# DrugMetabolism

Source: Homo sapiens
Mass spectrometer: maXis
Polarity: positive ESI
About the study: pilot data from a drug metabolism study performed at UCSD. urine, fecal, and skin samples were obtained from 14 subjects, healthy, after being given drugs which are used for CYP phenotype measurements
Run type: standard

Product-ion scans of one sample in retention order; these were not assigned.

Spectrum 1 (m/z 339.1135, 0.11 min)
{276.9773|21  337.1063|1000  339.1108|117}

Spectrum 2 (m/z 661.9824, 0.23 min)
{158.9630|47  226.9521|140  252.9668|54  291.9417|49  462.7989|51  480.8237|80  487.2874|47  497.7827|58  501.7921|56  524.3109|45  532.2623|103  548.7823|43  550.2785|80  559.3177|49  561.2817|53  563.3124|51  570.8399|43  571.8477|89  572.2599|45  575.2491|67  575.7747|43  582.7493|65  592.1815|43  596.7957|49  597.7755|43  622.0255|109  659.9854|1000  661.9871|125}

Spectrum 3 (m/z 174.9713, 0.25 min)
{115.0663|91  140.0771|41  151.0036|76  159.0779|65  159.1036|43  170.9128|43  174.9708|1000}

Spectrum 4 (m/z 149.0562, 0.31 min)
{105.0304|54  105.9324|54  116.9665|49  131.0031|57  131.9984|43  141.0825|46  146.0303|89  147.0880|97  149.0575|1000}

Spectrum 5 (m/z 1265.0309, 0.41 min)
{283.1462|47  564.3491|89  644.0114|1000  644.1157|89  645.0156|201  646.0259|177  678.6710|83  766.1535|68  772.6660|65  813.6080|68  830.6225|92  895.6794|101  925.2020|62  968.5474|50  1109.4381|53  1143.4313|50  1166.2140|56  1204.7927|65}

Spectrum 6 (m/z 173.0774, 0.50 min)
{90.9463|40  104.0628|41  132.0029|33  137.0571|28  138.9557|53  140.9440|50  143.9967|48  146.9609|126  150.0035|41  161.9960|28  167.9751|40  173.0755|1000}

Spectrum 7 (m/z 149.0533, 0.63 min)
{105.0312|1000  107.0813|265  110.0191|353  130.0079|309  145.9841|412  146.0018|500}

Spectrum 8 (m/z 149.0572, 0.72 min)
{80.9402|56  98.9971|71  105.0298|154  130.0096|145  149.0591|1000}

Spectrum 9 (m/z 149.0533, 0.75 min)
{87.0354|57  105.0319|176  149.0573|1000}

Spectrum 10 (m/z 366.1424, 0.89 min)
{133.0862|508  261.9976|394  280.2097|311  289.9093|377  341.9034|279  341.9359|311  359.2434|394  366.1376|1000}

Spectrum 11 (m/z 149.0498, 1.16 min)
{105.0311|1000  130.0766|852  132.0013|815}

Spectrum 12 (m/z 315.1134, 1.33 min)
{105.0328|160  149.0340|62  149.0581|1000  150.0608|98  154.9708|34  177.0244|53  195.0407|55  196.9924|38  208.9538|42  209.9961|45  210.9399|55  213.0089|134  213.9040|34  256.2670|59  257.1877|30  259.9352|40  266.2544|42  270.9521|30}

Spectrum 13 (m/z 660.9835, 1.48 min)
{83.0193|1000  324.8362|521  364.8510|333  372.8868|396  389.2327|354  519.8831|458  539.8958|438  543.7611|500  554.8383|521  565.0700|354  581.8947|333  595.0584|438  599.7961|375  622.0251|813  643.2130|396  659.0446|438  660.9910|771}

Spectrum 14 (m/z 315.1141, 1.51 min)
{149.0584|1000  150.0580|184  155.1051|70  163.0018|58  192.9266|46  195.0197|53  196.9948|58  210.0051|109  212.9736|61  213.0072|48  221.2309|53  236.9462|61  255.0306|107  255.9242|56  255.9458|70  270.0338|61  272.9428|65  286.9729|46  289.1013|68  313.2275|48}

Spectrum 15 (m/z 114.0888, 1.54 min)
{87.0389|56  108.9560|78  114.0889|1000}

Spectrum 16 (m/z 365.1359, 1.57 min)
{103.0741|92  149.0108|96  197.0364|82  285.9196|82  287.9002|55  304.2351|144  344.9063|75  363.2900|62  365.1400|1000}

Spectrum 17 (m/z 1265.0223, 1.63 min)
{603.7559|50  644.0117|1000  645.0059|277  805.7595|50  816.7036|82  850.5535|66  886.3882|72  968.5212|94  1041.0360|57  1052.7661|76  1079.4413|110  1112.0369|50  1116.9761|88  1117.5543|91  1128.5695|66  1224.3987|66  1256.3901|66}

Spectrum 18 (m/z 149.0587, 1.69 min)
{98.9980|78  120.0242|84  137.9849|63  142.9834|87  149.0566|1000}

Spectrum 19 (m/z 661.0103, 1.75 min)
{163.0598|1000  398.8235|774  415.0970|774  493.8230|613  499.8597|871  500.7299|678  512.7571|613  542.7892|774  546.4870|645  559.1516|549  560.9173|742  573.8179|774  640.9560|839}

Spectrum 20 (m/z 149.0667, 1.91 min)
{102.9659|1000  105.0291|724  122.0175|656  130.0824|586}

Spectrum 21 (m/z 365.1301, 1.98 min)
{101.0500|763  177.0250|473  185.0394|553  202.9814|763  245.9652|789  280.8827|421  284.9069|1000  305.1703|473  319.2855|657  354.9399|553  363.1380|526}

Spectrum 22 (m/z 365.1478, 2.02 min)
{262.8951|676  263.8994|486  281.0399|676  298.9396|1000  307.1495|649  324.0469|676  338.8878|594  363.1847|946}

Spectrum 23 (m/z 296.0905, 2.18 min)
{106.0272|67  177.0087|58  234.9516|67  235.0957|67  236.0698|87  240.0646|70  255.9865|61  259.1989|96  268.0619|191  272.9217|81  273.9820|81  276.1583|58  283.0290|58  286.9119|87  296.0923|1000}

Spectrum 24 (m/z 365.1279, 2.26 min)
{158.9666|539  163.8598|616  172.1119|513  211.0065|410  236.9719|667  253.8889|539  262.9086|513  281.9352|436  285.0426|564  287.9768|487  289.9919|1000  292.1801|539  321.0556|564  340.8933|898  349.2608|513  363.1711|564}

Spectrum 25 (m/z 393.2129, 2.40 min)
{129.1028|512  247.9262|396  248.9375|442  248.9999|651  275.0645|489  288.9222|372  289.0274|512  290.0296|628  292.0249|489  292.9170|419  293.9529|512  307.8575|489  331.2130|651  337.1041|651  345.0217|372  347.1968|582  348.9030|1000  376.2439|651}

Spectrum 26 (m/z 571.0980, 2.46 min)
{293.0142|184  294.0162|30  301.0732|1000  302.0781|138  303.0693|72  311.0271|25  319.0851|24}

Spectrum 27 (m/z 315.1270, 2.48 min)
{137.9781|40  149.0585|1000  150.0629|125  177.0260|32  180.0784|35  192.9211|69  195.0042|32  208.9789|44  213.0044|118  233.0089|58  257.0276|32  292.9971|69  313.1710|38}

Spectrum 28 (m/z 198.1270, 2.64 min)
{91.0504|249  106.0594|63  128.9526|50  146.9612|60  151.9599|80  165.0211|50  176.9707|50  178.9985|75  181.0971|58  182.0997|68  192.9960|55  195.1639|93  198.1298|1000}

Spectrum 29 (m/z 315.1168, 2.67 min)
{149.0577|1000  150.0638|223  154.9731|46  183.9998|55  187.1218|61  195.0367|70  203.1423|46  210.0448|39  212.9278|35  213.0087|129  215.0011|39  216.8769|59  231.0470|37  245.9651|44  250.9341|52  254.0764|29  254.1426|39  255.0303|48  258.1588|46  263.1311|31  295.0961|41}

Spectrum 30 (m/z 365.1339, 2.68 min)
{83.0170|62  143.1203|40  149.0178|150  177.0297|60  208.9551|50  231.0161|64  235.1451|60  243.0965|38  244.7899|60  244.9346|48  245.1044|60  262.9699|57  276.9982|45  283.0351|74  298.8438|67  305.1393|57  307.0988|52  314.8571|57  363.1775|83  365.1351|1000}

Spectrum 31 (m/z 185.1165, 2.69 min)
{75.0223|87  93.0290|50  95.0006|78  97.0276|69  97.9648|47  107.0498|52  111.0431|59  117.9734|59  120.0504|80  121.0655|69  124.0778|80  144.9659|52  144.9895|57  145.0964|40  163.0011|113  163.1135|674  167.1408|92  174.0362|59  179.0197|47  181.0130|57  181.1262|173  181.9519|168  182.1494|47  185.1129|1000}

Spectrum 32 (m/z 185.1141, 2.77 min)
{74.9534|10  75.0183|16  93.0323|10  118.9399|12  126.0881|15  127.0925|10  132.9637|14  133.9628|11  138.1252|14  141.9553|11  145.0849|12  145.1035|10  160.9632|13  163.1116|127  163.9402|8  164.1092|12  167.1061|10  181.0085|22  181.1232|115  185.1140|1000}

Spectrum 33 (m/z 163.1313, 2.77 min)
{89.0540|634  95.0110|228  107.0142|244  107.0666|228  128.0484|398  130.0103|138  137.0564|602  140.0594|1000  145.1042|366  149.0673|463  151.0667|431  152.0244|228  160.0704|585  163.1326|244}

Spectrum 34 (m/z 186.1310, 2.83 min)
{75.0250|62  107.0486|71  127.0912|101  145.0969|153  159.9689|68  161.9659|65  163.0004|289  163.1131|1000  164.1173|107  169.0845|94  175.0845|130  180.0140|55  181.0158|120  181.1219|422  181.9508|162  186.1281|325}

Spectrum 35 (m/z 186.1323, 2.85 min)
{75.0210|41  83.0820|59  95.0107|39  105.9330|41  107.0453|44  113.0591|93  127.0939|78  128.9463|51  141.9559|51  145.1025|227  146.1036|51  153.9543|39  163.0002|68  163.1138|1000  163.9437|46  164.1131|115  165.1019|49  167.1053|105  174.0700|39  174.9932|78  180.1091|66  180.9806|66  181.0146|51  181.0371|49  181.1248|763  182.0090|44  182.0361|61  182.1248|49}

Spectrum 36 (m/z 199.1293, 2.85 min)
{105.0294|69  153.9781|66  157.9922|57  166.0659|106  175.9725|88  176.0123|97  176.9713|60  177.9840|79  192.9970|73  199.1302|1000}

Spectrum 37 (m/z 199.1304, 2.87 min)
{91.0510|65  106.9905|67  109.0937|46  112.1174|65  146.9585|132  156.9764|108  157.9958|54  163.0724|65  166.1003|100  173.0803|86  175.9616|67  175.9961|43  176.0161|81  176.9742|51  181.0822|81  181.1243|67  191.9823|129  199.1299|1000}

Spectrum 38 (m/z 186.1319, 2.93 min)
{77.0011|89  82.0685|78  107.0478|164  121.9783|75  126.9637|82  127.0908|341  135.9654|78  143.0899|140  145.0981|174  145.9332|82  154.9494|99  161.1040|85  162.9088|68  162.9628|55  163.1144|1000  164.1160|215  179.9807|61  181.0232|82  181.1017|65  181.1286|505  182.1271|188  186.1307|290}

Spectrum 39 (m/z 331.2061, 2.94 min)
{105.0281|79  149.0583|1000  155.0173|91  225.1268|64  228.1378|106  240.9596|70  255.0268|67  289.0322|58  292.9636|55  313.1385|94  313.2745|76  314.0752|91  327.1180|58  329.1673|198  329.2365|55}

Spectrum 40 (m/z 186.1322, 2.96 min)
{75.0189|137  84.0861|93  101.0378|85  123.9376|105  126.0873|67  127.0917|157  128.0914|82  128.9509|85  130.9646|61  138.9884|70  144.9951|102  145.1005|201  152.0316|96  155.0884|70  157.0720|122  162.0054|55  163.0054|117  163.1142|1000  163.9389|50  164.1148|312  169.1005|64  179.1052|93  181.0078|87  181.1246|691  181.9511|131  181.9733|50  183.1286|146  186.1307|402}

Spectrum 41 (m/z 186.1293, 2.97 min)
{75.0222|112  84.0787|36  93.0330|102  95.0156|43  113.0311|43  116.9904|37  125.0620|41  127.0709|56  127.0894|95  135.0067|37  136.9558|34  144.9944|53  145.0736|34  145.1016|155  148.9581|43  149.0132|34  155.0251|34  155.0701|49  159.9718|36  163.0010|55  163.1133|1000  177.1243|48  181.0122|135  181.1259|628  181.9255|37  181.9467|107  182.1250|90  186.1296|233}

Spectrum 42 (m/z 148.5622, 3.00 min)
{105.0307|806  122.0170|639  130.0185|1000}

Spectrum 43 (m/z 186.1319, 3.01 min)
{77.0048|71  79.0161|92  93.0341|64  107.0488|57  117.0702|85  119.9904|55  125.9621|45  126.0872|62  127.0952|163  135.0815|69  145.1032|145  146.9554|107  157.9720|59  159.9638|76  162.0910|50  163.0100|59  163.1138|1000  163.9399|57  164.1137|211  165.0328|50  165.1102|43  181.1233|393  182.1222|107  182.9189|52  184.1413|104  186.1319|199}

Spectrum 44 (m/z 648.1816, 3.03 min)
{227.1103|32  291.9251|24  325.2768|25  333.0643|769  334.0632|236  335.0613|161  336.0565|73  337.0627|58  337.1065|1000  338.1062|163  339.1105|47  359.0261|27  377.0600|21  414.0551|22  445.0491|26  474.9892|27  500.9904|36  507.0078|23  565.0065|32  569.7118|23  620.9281|22  645.9958|22}

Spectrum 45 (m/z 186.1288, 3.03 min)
{75.0214|38  79.0145|31  84.9520|27  93.0348|94  95.0107|38  99.0595|23  113.0231|33  125.0608|49  127.0888|64  128.9457|29  139.1125|43  145.1013|179  146.9586|46  161.1069|30  163.0644|30  163.1136|1000  163.9393|27  164.0601|39  164.1116|73  180.0226|27  181.0103|38  181.1254|470  181.9450|31  182.1224|56  186.1282|178}

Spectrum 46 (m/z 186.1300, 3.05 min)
{75.0202|32  93.0214|30  93.0368|27  107.0487|26  121.0655|26  123.0747|21  127.0923|153  128.0899|24  138.1120|41  143.9558|27  144.9936|30  145.1018|141  146.9592|35  153.0934|35  159.9626|23  163.0021|23  163.1133|1000  163.9405|26  164.1116|60  179.9528|34  180.1104|27  181.0107|28  181.1257|620  181.2154|32  181.9149|26  181.9472|60  182.1271|60  186.1310|258}

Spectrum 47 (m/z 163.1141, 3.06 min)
{105.0301|281  107.0531|754  107.0708|614  120.9393|509  129.0107|438  137.0529|702  141.0206|333  149.0656|1000  156.9535|421  160.0718|438}

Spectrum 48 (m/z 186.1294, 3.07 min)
{75.0216|143  77.0042|49  79.0204|56  83.0781|47  93.0310|65  102.9685|56  121.0635|40  125.0859|51  126.0887|61  127.0911|114  143.0807|63  145.1021|451  145.1320|49  146.0915|37  146.9636|86  159.9733|54  161.0958|40  163.1141|1000  163.9599|51  164.1157|133  165.1206|56  169.0763|40  181.1240|717  182.0927|35  182.1319|56  182.9529|54  186.1309|278}

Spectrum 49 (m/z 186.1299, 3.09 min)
{75.0199|146  77.0020|49  79.0164|44  83.0862|35  93.0311|101  115.0545|42  119.9653|34  120.9585|58  121.0658|85  127.0907|67  128.0908|34  128.9467|53  130.9642|39  145.0999|161  162.9808|42  163.1146|1000  163.1610|37  163.9356|60  164.1095|60  165.0767|51  169.0818|53  179.9793|39  181.0147|42  181.1246|824  181.9595|51  182.1299|171  183.1337|85  186.1300|173}

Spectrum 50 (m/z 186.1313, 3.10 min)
{76.9987|41  79.0155|115  84.9606|38  93.0343|30  105.9304|26  107.0497|96  115.0581|26  123.0776|38  127.0926|130  135.0807|35  144.9914|90  145.1028|141  145.9453|34  146.1024|40  161.0874|44  163.1146|1000  163.9426|26  164.0556|25  164.1154|134  165.1119|25  167.0728|24  174.9967|62  181.1255|724  181.9537|25  182.1087|23  182.1303|80  182.1846|23  186.1321|343}

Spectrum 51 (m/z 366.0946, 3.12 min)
{82.9413|265  163.0981|197  167.1052|188  244.9098|179  250.9416|171  306.8838|179  315.1634|205  340.8751|179  348.3247|197  364.1454|256  366.0970|1000}
